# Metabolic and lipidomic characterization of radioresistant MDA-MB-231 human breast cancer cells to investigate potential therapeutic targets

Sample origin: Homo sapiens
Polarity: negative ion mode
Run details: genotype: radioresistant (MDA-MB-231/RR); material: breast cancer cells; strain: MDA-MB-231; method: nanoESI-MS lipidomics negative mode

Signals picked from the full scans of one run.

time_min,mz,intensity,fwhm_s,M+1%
0.37,862.6,3.0e3,8,-
0.37,582.6,7.1e3,9,-
0.37,558.2,4.3e3,4,-
0.37,806.9,3.7e3,1,-
0.37,557.8,3.6e3,13,-
0.37,1038.7,3.4e3,10,-
0.37,861.6,3.3e3,4,-
0.38,592.1,6.4e3,7,-
0.38,538.9,5.9e3,9,56
0.38,666.2,5.5e3,2,-
0.38,600.0,5.0e3,12,-
0.38,784.1,4.5e3,3,-
0.38,757.8,4.1e3,2,-
0.38,597.5,4.0e3,2,-
0.38,575.9,4.0e3,4,-
0.38,618.3,3.6e3,2,-
0.38,1086.2,3.5e3,6,-
0.38,831.4,3.5e3,11,-
0.38,774.8,2.9e3,1,60
0.38,508.6,2.9e3,6,-
0.38,790.4,5.3e3,8,-
0.38,790.3,5.1e3,1,44
0.38,1068.7,3.9e3,9,-
0.38,1086.8,3.7e3,11,-
0.38,1067.3,3.6e3,1,-
0.38,598.3,3.6e3,5,-
0.38,1058.2,2.8e3,9,-
0.38,568.2,7.1e3,7,46
0.38,589.1,3.9e3,7,-
0.38,1038.3,2.9e3,5,-
0.38,744.6,2.8e3,5,-
0.38,613.9,5.3e3,2,-
0.38,805.5,4.5e3,10,-
0.38,623.9,3.3e3,13,-
0.38,888.7,3.2e3,14,-
0.38,622.1,2.9e3,11,-
0.38,638.4,2.8e3,2,-
0.38,595.0,6.5e3,1,-
0.38,613.2,5.0e3,11,-
0.38,614.8,3.6e3,8,-
0.38,820.5,3.4e3,7,-
0.38,764.4,3.2e3,1,59
0.39,611.2,6.4e3,1,-
0.39,567.1,5.7e3,10,-
0.39,583.4,5.0e3,1,-
0.39,550.1,4.8e3,5,-
0.39,552.2,4.5e3,8,-
0.39,667.2,4.2e3,3,-
0.39,534.0,3.7e3,9,-
0.39,591.4,3.3e3,4,-
0.39,810.6,3.2e3,8,-
0.39,1028.6,3.1e3,4,71
0.39,666.4,3.0e3,1,-
0.39,832.3,3.0e3,8,-
0.39,861.4,3.0e3,2,72
0.39,553.0,2.9e3,6,-
0.39,834.8,2.8e3,1,-
0.39,886.6,6.0e3,3,-
0.39,606.8,5.9e3,7,-
0.39,565.7,5.9e3,1,-
0.39,539.3,5.5e3,4,-
0.39,613.1,5.5e3,8,-
0.39,626.0,3.4e3,7,-
0.39,1044.8,3.4e3,1,72
0.39,749.6,3.0e3,5,-
0.39,638.1,2.9e3,9,-
0.39,549.3,2.9e3,1,-
0.39,535.5,5.9e3,3,-
0.39,567.7,4.0e3,3,-
0.39,612.1,6.4e3,1,-
0.39,556.9,4.9e3,6,-
0.39,589.1,3.9e3,2,-
0.39,632.1,4.8e3,2,-
0.39,617.2,4.4e3,13,-
0.39,622.2,2.9e3,3,-
0.40,809.2,5.1e3,11,-
0.40,592.4,4.1e3,1,-
0.40,633.2,3.8e3,2,-
0.40,775.3,3.3e3,7,-
0.40,1068.9,3.0e3,6,-
0.40,533.4,3.0e3,3,-
0.40,746.5,3.0e3,10,-
0.40,716.5,3.0e3,4,-
0.40,628.2,3.0e3,7,-
0.40,1012.5,2.9e3,5,-
0.40,761.2,6.9e3,7,65
0.40,750.6,5.5e3,3,-
0.40,630.6,4.1e3,22,-
0.40,722.5,3.6e3,6,-
0.40,834.1,3.1e3,2,-
0.40,553.2,3.0e3,3,-
0.40,1060.4,2.8e3,8,-
0.40,595.2,6.7e3,6,-
0.40,616.5,5.3e3,4,-
0.40,835.7,4.4e3,6,-
0.40,1088.8,3.6e3,2,78
0.40,592.8,3.1e3,6,-
0.40,748.1,3.0e3,1,-
0.40,1095.7,2.8e3,3,-
0.40,577.4,5.5e3,6,-
0.40,615.3,4.5e3,7,-
0.40,588.6,2.8e3,1,-
0.41,561.9,6.1e3,2,-
0.41,775.6,3.5e3,3,-
0.41,508.2,2.9e3,3,-
0.41,761.5,6.1e3,2,-
0.41,1066.6,4.4e3,8,-
0.41,864.0,3.9e3,1,-
0.41,640.0,3.9e3,8,-
0.41,1013.8,3.2e3,2,-
0.41,1031.5,2.8e3,2,-
0.41,632.9,5.0e3,2,-
0.41,1039.9,3.3e3,7,-
0.41,557.5,3.2e3,3,-
0.41,693.5,3.0e3,7,-
0.41,624.0,2.9e3,8,-
0.41,640.5,2.8e3,4,-
0.41,748.6,6.0e3,5,48
0.41,790.6,5.7e3,2,-
0.41,587.4,5.0e3,1,-
0.41,766.6,4.6e3,13,-
0.41,1014.5,3.0e3,8,-
0.41,804.6,3.0e3,17,-
0.41,523.1,2.9e3,3,-
0.41,762.6,2.9e3,3,-
0.42,580.2,5.3e3,7,-
0.42,806.5,5.1e3,12,-
0.42,614.1,4.7e3,4,-
0.42,556.3,4.1e3,7,-
0.42,1042.4,3.4e3,11,-
0.42,581.7,3.3e3,8,-
0.42,1088.8,3.1e3,2,76
0.42,887.5,5.5e3,7,-
0.42,666.1,5.1e3,4,-
0.42,759.2,4.4e3,6,-
0.42,1069.8,2.9e3,9,-
0.42,838.4,2.8e3,4,-
0.42,590.2,5.4e3,10,-
0.42,1062.5,3.5e3,3,89
0.42,1062.6,3.5e3,23,89
0.42,774.5,3.3e3,7,-
0.42,1041.6,2.9e3,5,-
0.42,598.7,2.8e3,2,-
0.42,789.3,7.1e3,15,-
0.42,666.2,5.8e3,2,-
0.42,560.0,5.0e3,17,-
0.42,579.1,4.8e3,6,-
0.42,557.1,4.7e3,7,-
0.42,559.9,4.7e3,12,-
0.42,722.6,4.1e3,6,-
0.42,551.3,4.0e3,15,-
0.42,628.3,3.9e3,3,64
0.42,630.5,3.8e3,4,-
0.42,600.9,3.5e3,9,49
0.42,600.4,3.0e3,3,-
0.42,1042.0,2.8e3,3,90
0.42,606.4,4.7e3,10,-
0.42,588.7,3.5e3,3,-
0.42,888.6,3.4e3,3,-
0.42,844.5,3.3e3,6,-
0.42,605.1,3.0e3,9,-
0.42,864.5,2.8e3,2,-
0.43,509.0,4.8e3,14,-
0.43,551.1,3.8e3,9,-
0.43,1069.5,3.1e3,2,-
0.43,590.0,5.4e3,5,-
0.43,886.7,5.1e3,1,-
0.43,558.2,4.6e3,6,-
0.43,539.3,4.6e3,2,-
0.43,1067.0,3.6e3,1,-
0.43,512.4,3.3e3,1,-
0.43,599.6,3.3e3,1,-
0.43,1088.4,4.4e3,2,-
0.43,538.7,4.2e3,3,-
0.43,766.7,3.8e3,1,-
0.43,611.2,6.4e3,4,-
0.43,630.2,4.4e3,7,-
0.43,618.1,3.7e3,6,59
0.43,618.0,3.4e3,8,63
0.43,764.5,3.3e3,8,54
0.43,742.5,2.9e3,4,-
0.44,611.7,7.1e3,10,-
0.44,534.7,5.9e3,2,-
0.44,558.6,5.3e3,4,-
0.44,1067.2,4.2e3,3,-
0.44,631.1,3.6e3,3,-
0.44,1085.7,3.3e3,5,-
0.44,605.9,3.2e3,6,-
0.44,816.4,3.0e3,8,-
0.44,551.5,2.9e3,6,-
0.44,791.4,2.8e3,5,-
0.44,582.2,6.4e3,7,-
0.44,567.0,5.0e3,5,-
0.44,861.6,3.4e3,2,-
0.44,1087.7,2.9e3,3,-
0.44,539.0,6.8e3,12,-
0.44,886.6,5.8e3,3,-
0.44,613.9,5.6e3,6,-
0.44,719.6,5.2e3,5,-
0.44,634.2,4.0e3,2,-
